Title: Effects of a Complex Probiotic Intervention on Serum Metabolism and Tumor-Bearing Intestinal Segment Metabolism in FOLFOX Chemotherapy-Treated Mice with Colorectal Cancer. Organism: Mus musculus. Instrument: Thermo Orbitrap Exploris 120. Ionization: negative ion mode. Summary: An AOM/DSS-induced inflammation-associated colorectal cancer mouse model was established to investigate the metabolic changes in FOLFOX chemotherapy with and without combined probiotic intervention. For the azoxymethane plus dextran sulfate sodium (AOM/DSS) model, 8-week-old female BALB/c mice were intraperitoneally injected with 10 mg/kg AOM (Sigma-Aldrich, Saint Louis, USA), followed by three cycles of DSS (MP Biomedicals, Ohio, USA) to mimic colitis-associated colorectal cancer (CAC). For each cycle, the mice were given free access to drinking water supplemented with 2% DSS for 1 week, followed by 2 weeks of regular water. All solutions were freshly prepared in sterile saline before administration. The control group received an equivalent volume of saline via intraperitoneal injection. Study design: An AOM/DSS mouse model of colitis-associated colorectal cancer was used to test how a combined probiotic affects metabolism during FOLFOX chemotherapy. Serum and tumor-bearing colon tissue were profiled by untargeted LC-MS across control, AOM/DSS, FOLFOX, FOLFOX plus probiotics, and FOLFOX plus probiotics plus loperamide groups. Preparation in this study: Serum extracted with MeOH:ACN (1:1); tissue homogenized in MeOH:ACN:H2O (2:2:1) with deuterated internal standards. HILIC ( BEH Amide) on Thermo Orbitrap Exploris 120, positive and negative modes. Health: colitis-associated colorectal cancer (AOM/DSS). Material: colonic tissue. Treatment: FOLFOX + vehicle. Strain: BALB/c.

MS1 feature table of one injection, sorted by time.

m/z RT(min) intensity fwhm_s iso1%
202.108 2.96 1.8e5 3 -
215.128 2.96 1.6e5 3 -
151.026 2.96 1.5e5 10 -
132.030 2.96 1.4e5 6 -
245.077 2.96 1.4e5 5 -
359.192 2.96 1.4e5 5 -
171.077 2.97 8.3e5 5 -
196.060 2.97 3.5e5 4 -
331.161 2.97 1.9e5 7 -
142.998 2.97 1.6e5 10 -
370.021 2.97 1.6e5 3 -
315.166 2.97 1.3e5 6 -
162.939 2.99 8.9e5 3 -
283.067 2.99 7.7e5 3 -
278.928 2.99 3.3e5 2 -
209.045 2.99 1.4e5 10 -
155.020 3.00 9.9e5 3 -
350.868 3.00 8.8e5 2 -
208.072 3.00 7.3e5 3 -
119.034 3.00 5.9e5 3 -
448.845 3.00 4.5e5 2 -
252.892 3.00 3.9e5 3 -
314.979 3.00 2.4e5 8 -
172.957 3.00 2.2e5 3 -
137.024 3.00 1.9e5 5 -
87.008 3.01 1.0e6 3 -
307.122 3.01 5.2e5 3 -
278.087 3.01 4.3e5 3 -
99.008 3.01 3.6e5 11 -
190.035 3.01 3.5e5 3 -
148.040 3.01 2.8e5 6 -
262.092 3.01 2.6e5 5 -
214.048 3.02 1.1e6 4 -
396.978 3.02 4.9e5 6 17
407.985 3.02 4.9e5 3 -
246.020 3.02 3.6e5 4 -
505.962 3.02 3.5e5 3 -
689.785 3.02 3.3e5 11 -
649.852 3.02 2.8e5 5 -
510.932 3.02 2.7e5 5 -
